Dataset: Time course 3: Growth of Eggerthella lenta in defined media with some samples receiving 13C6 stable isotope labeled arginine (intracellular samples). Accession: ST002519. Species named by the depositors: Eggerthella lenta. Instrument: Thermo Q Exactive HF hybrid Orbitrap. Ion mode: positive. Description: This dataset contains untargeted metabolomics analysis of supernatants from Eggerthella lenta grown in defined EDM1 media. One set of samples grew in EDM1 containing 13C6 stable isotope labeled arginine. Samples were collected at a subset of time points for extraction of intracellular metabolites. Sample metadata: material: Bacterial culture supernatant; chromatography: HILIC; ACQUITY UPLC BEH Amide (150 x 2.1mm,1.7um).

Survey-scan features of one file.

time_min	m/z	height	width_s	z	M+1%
11.10	105.045	2.4e5	25	-	-
11.10	136.062	2.0e5	35	-	-
11.10	119.086	7.1e4	7	-	-
11.11	303.884	8.8e4	37	-	-
11.11	158.036	5.8e4	3	-	-
11.11	159.027	5.4e4	10	-	-
11.11	206.067	3.7e4	34	-	-
11.12	606.370	4.7e4	27	-	-
11.13	214.144	2.9e5	9	-	-
11.13	196.181	1.6e5	5	-	-
11.13	215.105	1.4e5	15	-	-
11.13	198.196	7.1e4	13	-	-
11.13	200.074	6.6e4	34	-	-
11.13	98.961	3.4e4	28	-	-
11.14	214.124	1.2e5	7	-	-
11.14	158.035	6.0e4	35	-	-
11.14	181.988	3.0e4	18	-	-
11.15	61.040	2.7e5	5	-	-
11.15	214.058	1.3e5	22	-	-
11.15	213.973	5.9e4	9	-	-
11.16	146.137	4.0e4	18	-	-
11.17	105.070	1.8e5	56	-	-
11.17	214.129	7.8e4	15	-	-
11.17	113.107	3.9e4	18	-	-
11.17	157.134	3.0e4	21	-	-
11.18	86.060	3.4e5	3	-	-
11.18	214.067	2.5e5	7	-	-
11.18	214.053	7.6e4	7	-	-
11.18	196.188	5.7e4	12	-	-
11.20	88.076	2.5e5	20	-	-
11.20	218.084	3.9e4	16	-	-
11.20	103.054	3.5e4	11	-	-
11.20	215.074	3.5e4	15	-	-
11.20	119.071	3.1e4	11	-	-
11.21	74.060	2.8e5	6	-	-
11.21	214.119	1.5e5	26	-	-
11.21	215.081	1.1e5	7	-	-
11.21	195.123	5.3e4	18	-	-
11.21	132.106	4.9e4	5	-	-
11.21	215.034	4.7e4	6	-	-
11.21	584.860	4.3e4	41	-	-
11.21	173.128	4.1e4	11	-	-
11.21	156.102	3.6e4	16	-	-
11.21	172.097	2.9e4	3	-	-
11.22	213.213	1.6e5	16	-	-
11.22	197.168	8.9e4	23	-	-
11.23	198.174	5.8e4	7	-	-
11.23	140.997	3.8e4	9	-	-
11.23	152.128	3.0e4	15	-	-
11.24	105.045	2.5e5	3	1	13
11.24	518.318	4.7e4	33	-	-
11.24	144.085	4.4e4	40	-	-
11.25	86.060	3.8e5	4	-	-
11.25	97.969	3.5e5	11	-	-
11.25	214.977	1.3e5	26	-	-
11.25	218.153	6.9e4	59	-	-
11.25	196.119	5.9e4	10	-	-
11.25	540.331	5.3e4	19	-	-
11.25	122.081	5.2e4	8	-	-
11.25	227.220	4.6e4	14	-	-
11.25	141.955	3.8e4	21	-	-
11.25	154.045	3.6e4	23	-	-
11.25	91.058	3.0e4	20	-	-
11.25	159.149	2.9e4	9	-	-
11.26	214.030	3.3e5	7	-	-
11.26	196.178	1.6e5	7	-	-
11.26	114.055	1.3e5	55	-	-
11.26	159.027	5.6e4	8	-	-
11.26	155.082	4.0e4	24	-	-
11.26	73.089	3.5e4	5	-	-
11.27	101.079	1.6e5	212	-	-
11.27	139.050	3.2e4	20	-	-
11.28	606.873	4.1e4	5	-	-
11.30	214.149	3.0e5	5	1	16
11.30	214.134	5.1e4	9	-	-
11.32	198.196	6.0e4	9	-	-
11.32	196.187	5.2e4	5	-	-
11.34	86.060	3.8e5	5	-	-
11.34	74.060	2.7e5	5	-	-
11.34	214.144	2.0e5	4	-	-
11.34	233.122	7.7e4	121	-	-
11.34	87.044	3.9e4	25	-	-
11.34	171.113	3.6e4	11	-	-
11.34	230.890	3.5e4	4	-	-
11.34	168.920	3.3e4	10	-	-
11.34	182.190	3.3e4	14	-	-
11.34	179.064	2.9e4	7	-	-
11.35	70.065	2.5e5	18	-	-
11.35	214.272	4.3e4	7	-	-
11.35	118.088	3.4e4	12	-	-
11.36	196.156	7.0e4	5	-	-
11.36	160.031	4.0e4	37	-	-
11.37	213.208	1.1e5	15	-	-
11.37	196.152	9.3e4	31	-	-
11.38	61.040	2.4e5	3	-	-
11.38	84.081	1.7e5	31	-	-
11.38	124.039	3.7e4	30	-	-
11.38	94.065	3.2e4	47	-	-
11.39	122.097	1.8e5	75	-	-
11.39	78.042	5.5e4	7	-	-
11.39	184.134	3.6e4	6	-	-
11.41	198.197	7.1e4	5	-	-
11.41	150.092	3.1e4	16	-	-
11.41	628.384	3.0e4	11	-	-
11.41	165.064	2.9e4	31	-	-
11.41	75.055	2.9e4	45	-	-
11.42	214.041	6.2e4	5	-	-
11.42	195.123	4.8e4	16	-	-
11.43	214.053	8.6e4	5	-	-
11.43	200.164	3.2e4	9	-	-
11.43	73.089	3.2e4	6	-	-
11.44	97.969	3.1e5	17	-	-
11.44	214.029	2.2e5	3	-	-
11.44	196.220	6.9e4	19	-	-
11.44	100.078	4.2e4	4	-	-
11.44	118.067	3.8e4	12	-	-
11.44	182.190	3.4e4	4	-	-
11.44	146.137	3.2e4	9	-	-
11.44	80.050	3.1e4	39	-	-
11.44	140.082	2.9e4	6	-	-
11.45	74.060	2.9e5	7	-	-
11.45	105.045	2.5e5	17	-	-
11.45	198.181	2.2e5	11	-	-
11.45	105.070	2.0e5	13	-	-
11.45	84.081	1.6e5	4	-	-
11.45	126.055	1.2e5	37	-	-
11.45	198.236	2.9e4	5	-	-
11.46	196.178	2.0e5	6	-	-
11.46	200.074	6.9e4	11	-	-
11.47	159.027	5.1e4	18	-	-
11.47	119.100	3.3e4	15	-	-
11.47	73.089	3.0e4	7	-	-
11.48	214.035	3.5e5	7	-	-
11.48	214.150	3.0e5	3	-	-
11.48	90.977	3.1e4	22	-	-
11.49	101.079	1.5e5	13	-	-
11.49	214.138	6.9e4	12	-	-
11.49	213.968	5.4e4	29	-	-
11.49	107.967	3.0e4	11	-	-
11.50	86.060	3.9e5	4	-	-
11.50	88.076	2.8e5	29	-	-
11.50	61.040	2.8e5	12	-	-
11.50	196.119	5.7e4	16	-	-
11.50	462.147	3.3e4	22	-	-
11.50	121.084	3.2e4	37	-	-
11.51	103.054	3.4e4	16	-	-
11.55	214.054	8.4e4	13	-	-
11.55	214.126	6.8e4	9	-	-
11.56	101.079	1.5e5	4	-	-
11.56	216.074	6.2e4	9	-	-
11.56	213.908	4.3e4	5	-	-
11.56	144.985	3.7e4	7	-	-
11.56	304.894	3.6e4	11	-	-
11.57	113.964	2.7e5	33	-	-
11.57	70.065	2.2e5	5	-	-
11.57	196.156	7.4e4	12	-	-
11.57	215.077	5.0e4	23	-	-
11.57	153.102	3.8e4	24	-	-
11.57	150.092	3.4e4	10	-	-
11.57	540.834	3.3e4	12	-	-
11.58	133.960	3.2e4	20	-	-
11.58	166.098	2.9e4	15	-	-
11.59	74.060	3.2e5	8	-	-
11.59	146.137	3.6e4	14	-	-
11.60	84.081	1.8e5	14	-	-
11.60	150.058	1.8e5	25	-	-
11.60	109.076	5.4e4	43	-	-
11.60	78.042	4.9e4	3	-	-
11.60	152.128	3.8e4	34	-	-
11.60	114.128	3.7e4	32	-	-
11.60	150.128	3.5e4	55	-	-
11.60	157.134	3.3e4	26	-	-
11.61	215.105	1.4e5	13	-	-
11.61	158.035	5.9e4	15	-	-
11.61	196.187	4.0e4	12	-	-
11.61	160.116	3.4e4	7	-	-
11.61	126.092	3.2e4	10	-	-
11.61	172.957	3.0e4	4	-	-
11.62	198.196	7.5e4	10	-	-
11.62	159.027	5.8e4	12	-	-
11.62	141.955	3.2e4	5	-	-
11.63	214.035	3.2e5	6	-	-
11.63	198.174	5.0e4	11	-	-
11.63	139.050	3.8e4	11	-	-
11.63	69.045	3.7e4	8	-	-
11.64	61.040	2.9e5	5	-	-
11.65	197.168	7.2e4	6	-	-
11.65	142.123	3.0e4	14	-	-
11.66	200.074	7.0e4	26	-	-
11.66	119.100	4.1e4	5	-	-
11.66	172.097	3.6e4	11	-	-
11.66	141.984	2.8e4	7	-	-
11.68	213.208	1.2e5	3	-	-
11.68	100.078	4.3e4	7	-	-
11.68	220.170	3.4e4	7	-	-
11.69	214.977	1.2e5	5	-	-
11.69	119.086	8.8e4	16	-	-
11.69	213.124	4.3e4	4	-	-
11.69	101.071	3.0e4	15	-	-
11.70	97.969	3.1e5	19	-	-
11.70	78.042	6.3e4	8	-	-
11.70	154.123	3.0e4	5	-	-
11.73	61.040	3.0e5	7	-	-
11.74	214.150	2.5e5	6	-	-
11.74	214.139	8.1e4	10	-	-
11.74	195.123	6.0e4	19	-	-
11.74	230.086	4.4e4	14	-	-
11.74	288.197	3.7e4	7	-	-
11.75	214.210	5.9e4	6	-	-
11.75	214.046	5.2e4	8	-	-
11.75	89.042	4.3e4	16	-	-
11.76	88.022	2.8e4	13	-	-
11.77	198.177	2.2e5	3	-	-
11.77	154.123	3.1e4	2	-	-
11.78	196.166	3.4e5	12	-	-
11.78	197.168	1.1e5	16	-	-
11.78	158.019	7.3e4	15	-	-
11.78	223.054	3.8e4	8	-	-
11.78	80.050	2.9e4	5	-	-
11.79	74.060	3.3e5	6	-	-
11.79	84.045	2.1e5	52	-	-
11.79	185.093	4.1e4	6	-	-
11.79	106.073	3.2e4	16	-	-
11.80	119.100	3.7e4	3	-	-
11.82	78.042	7.7e4	6	-	-
11.82	154.045	4.0e4	10	-	-
11.82	141.962	3.5e4	7	-	-
11.82	420.319	3.2e4	12	-	-
11.83	215.081	1.1e5	11	-	-
11.83	159.026	6.5e4	3	-	-
11.83	584.860	4.0e4	12	-	-
11.83	314.850	3.4e4	10	-	-
11.83	183.113	3.2e4	5	-	-
11.84	198.177	2.5e5	6	-	-
11.84	98.097	4.9e4	9	-	-
11.85	214.032	3.7e5	3	-	-
11.85	88.076	2.5e5	4	-	-
11.85	70.065	1.7e5	4	-	-
11.85	196.120	5.9e4	19	-	-
11.85	288.197	4.0e4	5	-	-
11.86	195.123	5.3e4	17	-	-
11.86	157.974	3.2e4	13	-	-
11.88	214.049	9.0e4	7	-	-
11.89	198.196	6.8e4	4	-	-
11.89	206.067	4.3e4	8	-	-
11.91	88.076	2.5e5	6	-	-
11.91	214.129	8.6e4	10	-	-
11.91	159.027	6.3e4	9	-	-
11.91	86.098	3.5e4	3	-	-
11.92	214.109	3.2e5	10	-	-
11.92	74.060	3.1e5	7	-	-
11.92	214.057	1.1e5	14	-	-
11.92	214.138	7.8e4	5	-	-
11.92	200.164	4.2e4	18	-	-
11.92	223.055	4.0e4	6	-	-
11.92	239.150	4.0e4	12	-	-
11.93	214.144	2.4e5	8	-	-
11.93	150.058	1.5e5	7	-	-
11.93	215.035	5.4e4	19	-	-
11.93	196.944	3.0e4	5	-	-
11.93	198.237	3.0e4	6	-	-
11.94	216.081	1.4e5	19	-	-
11.94	237.075	4.1e4	9	-	-
11.97	214.043	7.6e4	8	-	-
